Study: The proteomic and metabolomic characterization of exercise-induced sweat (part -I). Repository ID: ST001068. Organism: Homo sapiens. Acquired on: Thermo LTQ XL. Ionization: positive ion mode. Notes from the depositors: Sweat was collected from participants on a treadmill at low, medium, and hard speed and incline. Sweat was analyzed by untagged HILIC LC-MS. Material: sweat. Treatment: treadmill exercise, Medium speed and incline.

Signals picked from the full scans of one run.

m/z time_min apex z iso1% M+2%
186.873 0.10 1.5e5 - - -
116.070 0.13 1.6e5 - - -
186.895 0.14 1.4e5 - - -
217.104 0.18 1.5e5 - - -
186.882 0.18 1.4e5 - - -
217.104 0.23 1.8e5 - - -
74.060 0.30 1.5e5 - - -
186.875 0.38 1.5e5 - - -
90.055 0.41 1.5e5 - - -
87.091 0.42 1.6e5 - - -
124.086 0.47 1.5e5 - - -
518.369 0.54 2.0e5 - - -
322.295 0.56 3.3e5 - - -
352.160 0.56 3.0e5 - - -
350.326 0.56 2.8e5 - - -
349.295 0.57 1.5e5 - - -
291.216 0.57 3.5e5 - - -
308.243 0.57 2.8e5 - - -
338.253 0.57 7.8e6 1 17 -
343.208 0.57 1.7e6 1 15 -
366.286 0.57 5.4e5 - - -
233.175 0.57 3.7e5 - - -
321.227 0.58 3.5e6 1 17 -
382.280 0.58 6.4e5 - - -
359.182 0.58 5.2e5 - - -
500.378 0.58 1.6e6 1 26 -
505.331 0.58 2.4e5 - - -
442.336 0.58 5.9e6 1 24 -
447.292 0.58 8.0e5 - - -
463.265 0.58 3.7e5 - - -
389.250 0.59 2.3e6 1 22 -
207.159 0.59 2.7e5 - - -
384.295 0.59 1.0e7 1 19 4
367.268 0.59 2.8e6 1 23 -
354.285 0.60 7.6e5 - - -
405.224 0.60 3.6e5 - - -
309.227 0.60 2.1e7 1 17 2
326.253 0.60 1.5e7 1 19 2
331.209 0.60 6.5e6 1 17 -
347.183 0.60 1.0e6 - - -
251.185 0.61 3.6e7 1 14 2
268.212 0.61 6.2e6 1 13 -
289.141 0.61 7.0e5 - - -
175.132 0.61 1.6e5 - - -
273.167 0.61 9.7e6 1 13 -
296.243 0.61 9.8e5 - - -
210.170 0.62 4.1e5 - - -
193.143 0.63 7.4e5 - - -
215.125 0.63 1.4e6 1 12 -
327.200 0.65 2.1e5 - - -
388.254 0.65 2.3e6 - - -
344.227 0.65 2.0e6 1 16 -
432.280 0.65 1.9e6 1 16 -
195.123 0.65 1.9e6 - - -
300.202 0.65 1.5e6 1 13 -
476.305 0.65 1.4e6 1 17 -
256.175 0.65 1.1e6 - - -
239.149 0.65 1.0e6 - - -
520.332 0.65 9.4e5 - - -
217.104 0.65 9.0e5 - - -
212.149 0.65 8.6e5 - - -
284.331 0.65 5.5e5 - - -
283.175 0.65 4.7e5 - - -
368.425 0.65 3.7e5 - - -
240.180 0.65 2.9e5 - - -
393.208 0.65 2.2e5 - - -
144.982 0.66 4.6e5 - - -
261.130 0.66 4.3e5 - - -
230.248 0.66 6.3e5 - - -
305.157 0.66 2.9e5 - - -
349.183 0.66 2.5e5 - - -
130.159 0.66 1.7e6 - - -
107.966 0.67 1.9e5 - - -
267.193 0.67 1.3e7 1 22 -
185.128 0.67 1.5e5 - - -
274.170 0.70 1.9e5 - - -
215.125 0.71 1.5e5 - - -
87.092 0.73 1.5e5 - - -
74.060 0.74 1.4e5 - - -
116.070 0.75 1.5e5 - - -
289.140 0.76 1.5e5 - - -
121.039 0.77 2.5e5 - - -
144.982 0.78 1.8e5 - - -
139.050 0.78 2.9e6 1 7 -
389.250 0.81 2.3e5 - - -
130.159 0.84 4.4e5 - - -
331.209 0.84 6.0e5 - - -
116.070 0.85 1.6e5 - - -
126.127 0.86 2.6e5 - - -
65.019 0.88 4.1e5 - - -
105.042 0.88 3.0e6 1 6 -
79.989 0.88 1.6e6 - - -
74.060 0.88 1.4e5 - - -
78.066 0.88 4.6e5 - - -
81.987 0.88 2.1e5 - - -
64.016 0.89 1.6e7 - - -
61.039 0.89 6.9e6 - - -
121.072 0.90 3.4e5 - - -
102.066 0.90 2.9e5 - - -
83.021 0.90 1.8e5 - - -
